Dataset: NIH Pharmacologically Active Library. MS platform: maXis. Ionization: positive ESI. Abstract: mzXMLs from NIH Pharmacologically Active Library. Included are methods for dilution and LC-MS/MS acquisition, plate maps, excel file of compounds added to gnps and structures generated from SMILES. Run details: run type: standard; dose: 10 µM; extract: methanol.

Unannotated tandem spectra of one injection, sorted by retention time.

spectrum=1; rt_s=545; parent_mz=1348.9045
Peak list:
m/z 685.4353 I 100
m/z 686.4378 I 57
m/z 687.4385 I 15
m/z 688.4442 I 2

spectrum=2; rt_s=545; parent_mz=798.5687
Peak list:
m/z 136.1124 I 100
m/z 137.1097 I 25
m/z 134.0959 I 19
m/z 795.5348 I 13
m/z 362.9195 I 10
m/z 495.2439 I 8
m/z 685.4224 I 7
m/z 54.9640 I 6
m/z 452.3242 I 6
m/z 686.4435 I 6

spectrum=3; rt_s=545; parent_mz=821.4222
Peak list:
m/z 685.4325 I 100
m/z 686.4380 I 46
m/z 161.1085 I 40
m/z 158.0970 I 32
m/z 162.1277 I 27
m/z 162.0862 I 13
m/z 687.4340 I 12
m/z 553.3958 I 12
m/z 164.1445 I 10
m/z 157.0839 I 9

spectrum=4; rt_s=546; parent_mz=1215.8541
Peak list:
m/z 553.3885 I 100
m/z 313.1802 I 52
m/z 554.3915 I 38
m/z 555.3857 I 13
m/z 263.2048 I 11
m/z 314.1814 I 10
m/z 685.4209 I 8
m/z 315.1787 I 5
m/z 556.3957 I 5
m/z 158.9619 I 4

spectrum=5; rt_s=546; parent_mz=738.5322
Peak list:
m/z 495.2416 I 100
m/z 685.4368 I 85
m/z 734.5569 I 79
m/z 189.0771 I 62
m/z 735.5087 I 62
m/z 265.9700 I 55
m/z 595.6570 I 54
m/z 624.4271 I 54
m/z 151.9741 I 53
m/z 405.7168 I 52

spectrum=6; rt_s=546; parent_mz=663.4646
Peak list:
m/z 495.2664 I 100
m/z 439.2035 I 85
m/z 383.1403 I 74
m/z 496.2687 I 37
m/z 551.3268 I 32
m/z 327.0768 I 29
m/z 440.2075 I 29
m/z 384.1422 I 16
m/z 552.3300 I 12
m/z 251.0460 I 10

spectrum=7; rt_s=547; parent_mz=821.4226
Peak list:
m/z 685.4354 I 100
m/z 158.0965 I 43
m/z 686.4326 I 40
m/z 161.1068 I 24
m/z 687.4430 I 15
m/z 158.1510 I 13
m/z 162.1300 I 13
m/z 163.1357 I 12
m/z 163.1205 I 7
m/z 155.0541 I 6

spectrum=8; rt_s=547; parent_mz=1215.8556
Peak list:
m/z 553.3882 I 100
m/z 313.1800 I 55
m/z 314.1857 I 19
m/z 554.3881 I 17
m/z 685.4380 I 13
m/z 263.2023 I 7
m/z 503.6784 I 6
m/z 555.3886 I 6
m/z 686.4331 I 5
m/z 264.8222 I 5

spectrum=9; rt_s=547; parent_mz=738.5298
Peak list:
m/z 685.4381 I 100
m/z 216.9275 I 83
m/z 414.2441 I 77
m/z 736.4664 I 77
m/z 197.9698 I 74
m/z 439.1951 I 74
m/z 297.8112 I 68
m/z 734.5950 I 68
m/z 736.9001 I 65
m/z 408.7372 I 64

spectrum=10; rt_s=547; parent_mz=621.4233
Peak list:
m/z 621.4153 I 100
m/z 311.3018 I 28
m/z 618.8844 I 27
m/z 182.8916 I 25
m/z 454.2609 I 23
m/z 618.4124 I 23
m/z 240.9814 I 22
m/z 244.8558 I 22
m/z 506.3351 I 22
m/z 549.4107 I 21

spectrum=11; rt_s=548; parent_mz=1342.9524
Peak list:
m/z 685.4342 I 100
m/z 686.4353 I 24
m/z 663.4519 I 15
m/z 664.4509 I 6
m/z 551.3259 I 5
m/z 607.3884 I 4
m/z 608.3914 I 4
m/z 495.2607 I 4
m/z 687.4466 I 2

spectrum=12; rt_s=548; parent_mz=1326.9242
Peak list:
m/z 663.4539 I 100
m/z 607.3879 I 81
m/z 495.2653 I 77
m/z 551.3251 I 74
m/z 664.4534 I 66
m/z 552.3311 I 54
m/z 608.3958 I 44
m/z 496.2672 I 34
m/z 553.3369 I 16
m/z 439.1956 I 16

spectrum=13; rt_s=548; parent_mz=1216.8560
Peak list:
m/z 553.3854 I 100
m/z 313.1776 I 80
m/z 554.3914 I 53
m/z 685.4255 I 48
m/z 314.1771 I 24
m/z 555.3890 I 24
m/z 529.1580 I 15
m/z 315.1707 I 15
m/z 684.4608 I 14
m/z 740.7569 I 14

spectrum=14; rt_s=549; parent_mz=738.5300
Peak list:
m/z 495.2680 I 100
m/z 685.4398 I 80
m/z 167.1060 I 64
m/z 736.7430 I 57
m/z 685.4006 I 51
m/z 736.4213 I 50
m/z 206.0882 I 50
m/z 736.9089 I 50
m/z 639.9246 I 49
m/z 388.7321 I 48

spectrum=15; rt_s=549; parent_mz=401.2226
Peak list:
m/z 278.0828 I 100
m/z 147.1174 I 84
m/z 262.0497 I 72
m/z 191.1441 I 62
m/z 352.6752 I 54
m/z 263.0577 I 44
m/z 291.0757 I 43
m/z 208.0393 I 42
m/z 264.0323 I 39
m/z 132.0908 I 35

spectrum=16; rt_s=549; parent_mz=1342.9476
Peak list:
m/z 685.4345 I 100
m/z 686.4358 I 30
m/z 663.4499 I 14
m/z 551.3281 I 5
m/z 607.3894 I 5
m/z 664.4556 I 5
m/z 608.3981 I 4
m/z 495.2612 I 3
m/z 687.4371 I 3
m/z 496.2716 I 2

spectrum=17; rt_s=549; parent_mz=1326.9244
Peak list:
m/z 663.4492 I 100
m/z 607.3923 I 89
m/z 551.3258 I 81
m/z 495.2634 I 73
m/z 664.4544 I 61
m/z 608.3923 I 33
m/z 496.2652 I 31
m/z 552.3271 I 28
m/z 439.2021 I 26
m/z 665.4581 I 25

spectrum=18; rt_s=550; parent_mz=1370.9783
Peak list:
m/z 663.4531 I 100
m/z 607.3891 I 69
m/z 551.3300 I 58
m/z 664.4539 I 49
m/z 495.2676 I 38
m/z 708.4985 I 30
m/z 709.5126 I 26
m/z 552.3315 I 26
m/z 703.4047 I 17
m/z 711.3771 I 17

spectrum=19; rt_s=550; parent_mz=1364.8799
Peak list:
m/z 701.4061 I 100
m/z 702.4086 I 57
m/z 703.4051 I 26
m/z 663.4531 I 21
m/z 607.3915 I 19
m/z 704.4114 I 14
m/z 708.5115 I 13
m/z 495.2589 I 10
m/z 439.2053 I 8
m/z 551.3087 I 8

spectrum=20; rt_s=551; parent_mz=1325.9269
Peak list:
m/z 495.2668 I 100
m/z 663.4521 I 100
m/z 607.3871 I 78
m/z 551.3293 I 66
m/z 608.3915 I 38
m/z 664.4552 I 34
m/z 665.4581 I 24
m/z 496.2715 I 20
m/z 552.3248 I 18
m/z 553.3484 I 14

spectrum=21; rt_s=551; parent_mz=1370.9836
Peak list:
m/z 663.4539 I 100
m/z 551.3249 I 70
m/z 607.3891 I 55
m/z 664.4518 I 49
m/z 608.3884 I 31
m/z 495.2643 I 30
m/z 708.5127 I 28
m/z 552.3242 I 25
m/z 709.3804 I 21
m/z 709.4960 I 20

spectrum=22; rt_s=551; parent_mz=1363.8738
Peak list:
m/z 701.4058 I 100
m/z 702.4120 I 44
m/z 703.4092 I 15
m/z 663.4489 I 9
m/z 685.4338 I 8
m/z 704.4108 I 8
m/z 607.3898 I 7
m/z 708.5146 I 7
m/z 705.3914 I 5
m/z 268.8750 I 5

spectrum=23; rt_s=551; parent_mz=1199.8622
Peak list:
m/z 537.3959 I 100
m/z 538.3990 I 42
m/z 685.4313 I 38
m/z 686.4361 I 29
m/z 539.3979 I 19
m/z 687.4340 I 15
m/z 540.3884 I 13
m/z 541.4114 I 11
m/z 512.2010 I 10
m/z 295.1041 I 9

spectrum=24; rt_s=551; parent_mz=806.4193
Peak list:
m/z 666.3058 I 100
m/z 664.3143 I 95
m/z 665.3357 I 83
m/z 765.3876 I 67
m/z 648.2858 I 65
m/z 552.2008 I 61
m/z 142.0952 I 53
m/z 147.0894 I 51
m/z 609.2762 I 50
m/z 552.1710 I 49

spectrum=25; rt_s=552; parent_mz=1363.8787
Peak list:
m/z 701.4078 I 100
m/z 702.4086 I 67
m/z 703.4052 I 28
m/z 663.4495 I 11
m/z 551.3250 I 8
m/z 607.3984 I 7
m/z 708.5064 I 6
m/z 704.4177 I 5
m/z 909.2706 I 5
m/z 585.7943 I 5

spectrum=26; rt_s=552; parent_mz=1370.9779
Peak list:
m/z 663.4537 I 100
m/z 607.3925 I 49
m/z 551.3262 I 46
m/z 664.4530 I 38
m/z 495.2626 I 28
m/z 608.3918 I 27
m/z 708.5036 I 15
m/z 496.2697 I 14
m/z 709.3767 I 12
m/z 665.4551 I 11

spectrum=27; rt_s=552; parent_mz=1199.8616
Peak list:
m/z 537.3921 I 100
m/z 685.4384 I 63
m/z 686.4384 I 36
m/z 538.3950 I 33
m/z 539.3848 I 12
m/z 687.4492 I 9
m/z 543.5115 I 8
m/z 265.9654 I 8
m/z 686.2435 I 7
m/z 255.8775 I 7

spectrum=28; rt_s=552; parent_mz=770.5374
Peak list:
m/z 108.0810 I 100
m/z 109.0782 I 62
m/z 666.3085 I 51
m/z 226.9540 I 38
m/z 106.0897 I 27
m/z 188.0305 I 24
m/z 346.7917 I 23
m/z 439.2101 I 23
m/z 359.1381 I 21
m/z 742.0475 I 20

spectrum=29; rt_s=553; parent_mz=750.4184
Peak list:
m/z 709.3787 I 100
m/z 711.3764 I 59
m/z 710.3839 I 43
m/z 685.4379 I 37
m/z 712.3830 I 24
m/z 693.3459 I 24
m/z 686.4351 I 15
m/z 655.3282 I 13
m/z 695.3460 I 12
m/z 441.2932 I 8

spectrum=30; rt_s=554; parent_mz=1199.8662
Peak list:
m/z 537.3955 I 100
m/z 685.4340 I 90
m/z 538.3949 I 75
m/z 686.4283 I 45
m/z 539.3900 I 22
m/z 446.7837 I 10
m/z 668.8059 I 10
m/z 235.8218 I 10
m/z 688.4871 I 9
m/z 680.7226 I 9

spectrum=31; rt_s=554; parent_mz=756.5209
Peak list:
m/z 685.4371 I 100
m/z 712.3860 I 72
m/z 686.4294 I 48
m/z 712.3735 I 41
m/z 686.4383 I 38
m/z 695.3295 I 29
m/z 711.3764 I 28
m/z 648.3953 I 27
m/z 713.3664 I 22
m/z 678.1909 I 22

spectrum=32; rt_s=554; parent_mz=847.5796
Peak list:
m/z 664.3224 I 100
m/z 685.4327 I 93
m/z 686.4337 I 75
m/z 185.1129 I 52
m/z 188.1085 I 48
m/z 720.3549 I 38
m/z 182.0920 I 34
m/z 552.1713 I 34
m/z 248.1650 I 32
m/z 768.3748 I 29

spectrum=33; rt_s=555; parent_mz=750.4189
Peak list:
m/z 709.3831 I 100
m/z 710.3821 I 51
m/z 711.3784 I 50
m/z 685.4427 I 36
m/z 693.3510 I 18
m/z 712.3748 I 16
m/z 653.3258 I 15
m/z 686.4465 I 12
m/z 695.3444 I 12
m/z 691.9088 I 11

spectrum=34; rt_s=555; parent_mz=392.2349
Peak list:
m/z 147.1174 I 100
m/z 287.0336 I 61
m/z 251.0054 I 54
m/z 305.0407 I 48
m/z 309.0402 I 41
m/z 160.1260 I 36
m/z 307.0769 I 36
m/z 119.0847 I 36
m/z 171.1283 I 35
m/z 282.2114 I 35

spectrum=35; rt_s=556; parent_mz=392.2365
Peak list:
m/z 147.1159 I 100
m/z 251.0159 I 87
m/z 311.0725 I 82
m/z 293.0597 I 76
m/z 305.0480 I 73
m/z 269.0275 I 70
m/z 287.0333 I 57
m/z 230.9734 I 56
m/z 117.0700 I 51
m/z 248.9891 I 45

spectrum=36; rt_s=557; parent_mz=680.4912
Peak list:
m/z 495.2652 I 100
m/z 439.2053 I 56
m/z 607.3907 I 47
m/z 551.3272 I 45
m/z 383.1367 I 34
m/z 496.2721 I 34
m/z 608.3973 I 25
m/z 440.2105 I 25
m/z 552.3307 I 23
m/z 327.0706 I 17

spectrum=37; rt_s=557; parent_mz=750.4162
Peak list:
m/z 709.3804 I 100
m/z 711.3815 I 57
m/z 710.3852 I 54
m/z 747.4000 I 27
m/z 693.3438 I 24
m/z 685.4397 I 23
m/z 712.3895 I 20
m/z 748.4071 I 18
m/z 694.3522 I 18
m/z 713.3818 I 15

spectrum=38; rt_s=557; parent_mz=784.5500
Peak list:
m/z 122.0976 I 100
m/z 747.4075 I 77
m/z 765.4304 I 50
m/z 748.4134 I 33
m/z 103.9724 I 25
m/z 596.4445 I 25
m/z 437.8596 I 22
m/z 123.0930 I 21
m/z 608.3635 I 21
m/z 147.1187 I 19

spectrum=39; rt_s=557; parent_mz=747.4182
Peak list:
m/z 709.3828 I 100
m/z 747.4149 I 44
m/z 287.0276 I 27
m/z 710.3887 I 24
m/z 686.4171 I 22
m/z 685.4368 I 21
m/z 583.0900 I 18
m/z 686.4576 I 18
m/z 494.1960 I 16
m/z 705.3262 I 16

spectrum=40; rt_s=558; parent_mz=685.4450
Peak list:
m/z 147.1156 I 100
m/z 214.9223 I 93
m/z 250.9382 I 49
m/z 623.6671 I 41
m/z 585.0864 I 40
m/z 585.2164 I 39
m/z 46.9092 I 39
m/z 463.7486 I 38
m/z 446.7040 I 38
m/z 367.0606 I 36

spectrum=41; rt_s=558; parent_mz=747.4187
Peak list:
m/z 709.3787 I 100
m/z 710.3847 I 68
m/z 693.3694 I 48
m/z 135.9752 I 36
m/z 103.9623 I 35
m/z 623.4185 I 34
m/z 652.3200 I 34
m/z 542.0834 I 33
m/z 250.9351 I 32
m/z 507.2360 I 32

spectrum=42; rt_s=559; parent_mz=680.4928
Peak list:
m/z 439.2052 I 100
m/z 495.2644 I 62
m/z 663.4563 I 36
m/z 551.3265 I 36
m/z 204.9386 I 31
m/z 263.0522 I 31
m/z 272.1223 I 28
m/z 609.1348 I 28
m/z 380.9979 I 27
m/z 214.9136 I 27

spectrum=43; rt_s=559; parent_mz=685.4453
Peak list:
m/z 683.4257 I 100
m/z 214.9176 I 87
m/z 449.0882 I 60
m/z 275.9707 I 55
m/z 649.4107 I 55
m/z 117.0411 I 52
m/z 574.2905 I 52
m/z 625.4479 I 51
m/z 680.7906 I 51
m/z 620.6984 I 47

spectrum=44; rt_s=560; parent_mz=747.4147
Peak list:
m/z 747.4066 I 100
m/z 709.3968 I 70
m/z 710.3890 I 44
m/z 693.3686 I 31
m/z 250.9005 I 27
m/z 535.4405 I 26
m/z 170.9347 I 26
m/z 644.8135 I 25
m/z 687.4800 I 24
m/z 470.9124 I 24

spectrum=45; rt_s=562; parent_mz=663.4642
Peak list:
m/z 495.2644 I 100
m/z 439.2019 I 61
m/z 383.1394 I 58
m/z 496.2628 I 51
m/z 551.3347 I 48
m/z 440.2029 I 46
m/z 327.0773 I 39
m/z 552.3283 I 34
m/z 607.3930 I 23
m/z 607.3759 I 20

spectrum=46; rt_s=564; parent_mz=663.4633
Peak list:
m/z 495.2647 I 100
m/z 439.2055 I 51
m/z 551.3326 I 40
m/z 552.3228 I 39
m/z 383.1395 I 35
m/z 496.2704 I 32
m/z 185.2138 I 27
m/z 363.1740 I 25
m/z 553.3415 I 20
m/z 327.0765 I 19

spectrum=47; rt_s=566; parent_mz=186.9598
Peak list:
m/z 100.9326 I 100
m/z 113.9440 I 26
m/z 121.0299 I 26
m/z 116.9717 I 25
m/z 170.0755 I 25
m/z 126.9636 I 23
m/z 145.9960 I 23
m/z 135.9520 I 23
m/z 96.9340 I 22
m/z 75.9273 I 22

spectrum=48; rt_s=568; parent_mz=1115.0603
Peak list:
m/z 194.0339 I 100
m/z 196.0316 I 57
m/z 195.0393 I 24
m/z 524.4444 I 17
m/z 196.0563 I 15
m/z 192.0170 I 14
m/z 92.8799 I 13
m/z 740.9313 I 13
m/z 928.5103 I 12
m/z 130.9674 I 12

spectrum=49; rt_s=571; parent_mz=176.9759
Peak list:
m/z 113.9647 I 100
m/z 88.9292 I 59
m/z 103.9927 I 55
m/z 128.9367 I 55
m/z 99.0915 I 51
m/z 132.0126 I 48
m/z 116.9700 I 45
m/z 120.9511 I 41
m/z 158.0324 I 35
m/z 163.9362 I 35

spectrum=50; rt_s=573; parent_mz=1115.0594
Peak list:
m/z 194.0349 I 100
m/z 196.0353 I 50
m/z 193.1187 I 33
m/z 192.0222 I 32
m/z 150.9894 I 25
m/z 195.0291 I 24
m/z 176.0268 I 23
m/z 136.9942 I 22
m/z 949.4336 I 21
m/z 628.4869 I 21

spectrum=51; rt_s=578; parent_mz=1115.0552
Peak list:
m/z 194.0354 I 100
m/z 196.0309 I 54
m/z 755.2144 I 21
m/z 179.0015 I 20
m/z 990.5346 I 17
m/z 178.0123 I 17
m/z 536.9285 I 16
m/z 195.0361 I 16
m/z 878.5128 I 16
m/z 828.6331 I 15

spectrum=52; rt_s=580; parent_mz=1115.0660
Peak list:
m/z 194.0351 I 100
m/z 196.0346 I 92
m/z 176.0212 I 38
m/z 199.0997 I 38
m/z 852.0738 I 24
m/z 90.9184 I 22
m/z 51.9291 I 21
m/z 204.0304 I 21
m/z 457.3028 I 20
m/z 195.1013 I 20

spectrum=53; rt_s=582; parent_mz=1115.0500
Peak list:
m/z 194.0333 I 100
m/z 196.0331 I 31
m/z 195.0681 I 16
m/z 207.0094 I 15
m/z 193.0193 I 14
m/z 178.0469 I 13
m/z 853.7021 I 13
m/z 176.9836 I 12
m/z 261.7979 I 12
m/z 619.2955 I 12

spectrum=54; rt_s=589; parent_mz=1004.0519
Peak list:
m/z 943.9937 I 100
m/z 602.6481 I 49
m/z 746.9563 I 47
m/z 945.5438 I 39
m/z 725.1959 I 38
m/z 943.9455 I 37
m/z 944.9564 I 37
m/z 886.6726 I 36
m/z 763.6830 I 34
m/z 770.9604 I 32

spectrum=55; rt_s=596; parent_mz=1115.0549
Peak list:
m/z 194.0331 I 100
m/z 196.0342 I 63
m/z 191.0693 I 26
m/z 922.0078 I 24
m/z 402.2248 I 23
m/z 966.7203 I 22
m/z 923.0777 I 20
m/z 117.0389 I 20
m/z 293.1721 I 19
m/z 174.0068 I 18

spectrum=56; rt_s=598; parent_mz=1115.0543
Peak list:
m/z 194.0354 I 100
m/z 959.9012 I 30
m/z 195.0432 I 21
m/z 842.5336 I 21
m/z 518.8079 I 20
m/z 204.0308 I 20
m/z 176.0265 I 19
m/z 550.7509 I 19
m/z 687.6000 I 19
m/z 196.0365 I 18

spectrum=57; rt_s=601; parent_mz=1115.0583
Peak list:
m/z 194.0318 I 100
m/z 196.0349 I 77
m/z 80.1163 I 26
m/z 895.6207 I 24
m/z 221.9870 I 23
m/z 194.0077 I 22
m/z 204.0335 I 22
m/z 718.8375 I 21
m/z 861.6060 I 18
m/z 784.9609 I 17
